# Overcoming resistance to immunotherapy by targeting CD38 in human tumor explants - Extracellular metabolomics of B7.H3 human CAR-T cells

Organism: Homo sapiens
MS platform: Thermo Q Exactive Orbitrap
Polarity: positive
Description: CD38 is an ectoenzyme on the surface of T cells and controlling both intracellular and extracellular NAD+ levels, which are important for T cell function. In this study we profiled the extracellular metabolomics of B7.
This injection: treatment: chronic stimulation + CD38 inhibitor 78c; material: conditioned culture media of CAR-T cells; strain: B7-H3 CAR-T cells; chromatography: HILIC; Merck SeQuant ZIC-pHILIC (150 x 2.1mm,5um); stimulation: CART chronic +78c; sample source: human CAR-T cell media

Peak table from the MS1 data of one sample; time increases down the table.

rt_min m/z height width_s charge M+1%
0.22 85.076 3.0e6 5 - -
0.22 103.087 9.5e5 5 - -
0.36 137.082 1.9e6 8 1 6
0.36 193.109 8.8e5 8 - -
0.36 220.119 8.6e5 5 - -
0.36 217.120 7.0e5 5 - -
0.36 205.109 5.6e5 8 - -
0.36 208.120 5.4e5 7 - -
0.36 232.119 5.4e5 7 - -
0.36 218.104 4.5e5 7 - -
0.36 111.092 4.4e5 10 - -
0.36 209.104 4.1e5 8 - -
0.36 234.135 4.0e5 6 - -
0.36 211.119 3.7e5 7 - -
0.36 259.130 3.6e5 6 - -
0.36 244.119 3.5e5 7 - -
0.40 98.071 2.3e6 5 - -
0.40 101.071 1.1e6 5 - -
0.40 117.066 4.8e5 8 - -
0.48 85.076 2.0e6 5 - -
0.48 103.087 7.9e5 5 - -
0.68 85.076 1.2e6 5 - -
0.86 85.076 1.5e6 5 - -
0.86 103.087 5.8e5 5 - -
1.09 211.181 5.0e5 70 1 14
1.15 98.071 3.4e6 5 - -
1.15 137.082 1.8e6 42 - -
1.15 101.071 1.4e6 5 - -
1.15 97.076 1.1e6 5 - -
1.15 145.097 7.6e5 10 - -
1.15 117.066 5.8e5 5 - -
1.15 141.077 5.3e5 8 - -
1.15 102.066 3.9e5 5 - -
1.49 144.982 5.0e5 94 - -
1.55 381.298 3.8e5 12 - -
1.57 85.076 2.0e6 5 - -
1.57 591.497 6.9e5 10 - -
1.57 693.564 4.6e5 10 1 53
1.59 665.533 8.0e5 9 1 37
1.59 619.527 5.7e5 12 1 46
1.59 659.288 3.8e5 7 - -
1.61 663.454 2.9e6 10 1 49
1.61 637.306 2.4e6 9 1 36
1.61 621.311 1.9e6 9 1 36
1.61 801.553 9.9e5 9 1 56
1.61 79.399 9.8e5 5 - -
1.61 531.275 8.2e5 12 1 49
1.61 220.119 5.8e5 20 - -
1.61 155.093 5.8e5 19 - -
1.61 702.214 5.7e5 12 1 68
1.61 232.119 4.8e5 8 - -
1.61 208.120 4.5e5 6 - -
1.61 832.241 3.4e5 20 1 77
1.63 660.578 3.4e6 13 1 42
1.63 391.285 3.3e6 14 1 26
1.63 680.480 3.2e6 9 1 43
1.63 812.616 2.1e6 14 1 48
1.63 747.593 1.9e6 9 1 51
1.63 455.335 1.4e6 14 1 23
1.63 480.316 1.4e6 15 1 25
1.63 934.642 1.4e6 10 1 58
1.63 684.203 1.4e6 13 1 67
1.63 369.352 1.2e6 17 1 27
1.63 610.184 1.2e6 12 1 62
1.63 746.600 8.3e5 14 - -
1.63 548.302 8.0e5 8 1 37
1.63 733.619 7.3e5 15 - -
1.63 774.600 6.9e5 13 1 47
1.63 428.307 6.0e5 21 - -
1.63 504.324 5.4e5 9 - -
1.63 628.551 5.2e5 9 - -
1.63 744.591 5.2e5 8 1 46
1.63 371.101 4.9e5 13 - -
1.63 554.176 4.1e5 10 - -
1.63 768.589 3.9e5 8 - -
1.63 816.590 3.6e5 15 - -
1.63 770.673 3.5e5 10 - -
1.65 834.602 3.8e6 11 1 52
1.65 806.570 3.1e6 13 1 52
1.65 119.086 2.9e6 5 - -
1.65 788.614 2.9e6 14 1 48
1.65 758.569 2.8e6 13 1 48
1.65 79.400 2.8e6 9 - -
1.65 836.616 2.7e6 13 1 50
1.65 782.569 2.6e6 13 1 44
1.65 784.585 2.4e6 13 1 44
1.65 688.609 2.2e6 14 1 49
1.65 732.554 1.7e6 11 1 41
1.65 818.578 1.6e6 14 1 42
1.65 614.572 1.4e6 22 1 43
1.65 832.586 1.4e6 13 1 49
1.65 433.353 1.3e6 11 1 27
1.65 718.565 1.2e6 15 - -
1.65 586.541 1.1e6 17 1 40
1.65 566.303 9.6e5 13 - -
1.65 792.589 9.6e5 11 1 52
1.65 758.222 7.7e5 14 1 75
1.65 82.515 7.3e5 9 - -
1.65 376.342 7.1e5 16 - -
1.65 794.604 7.0e5 9 1 40
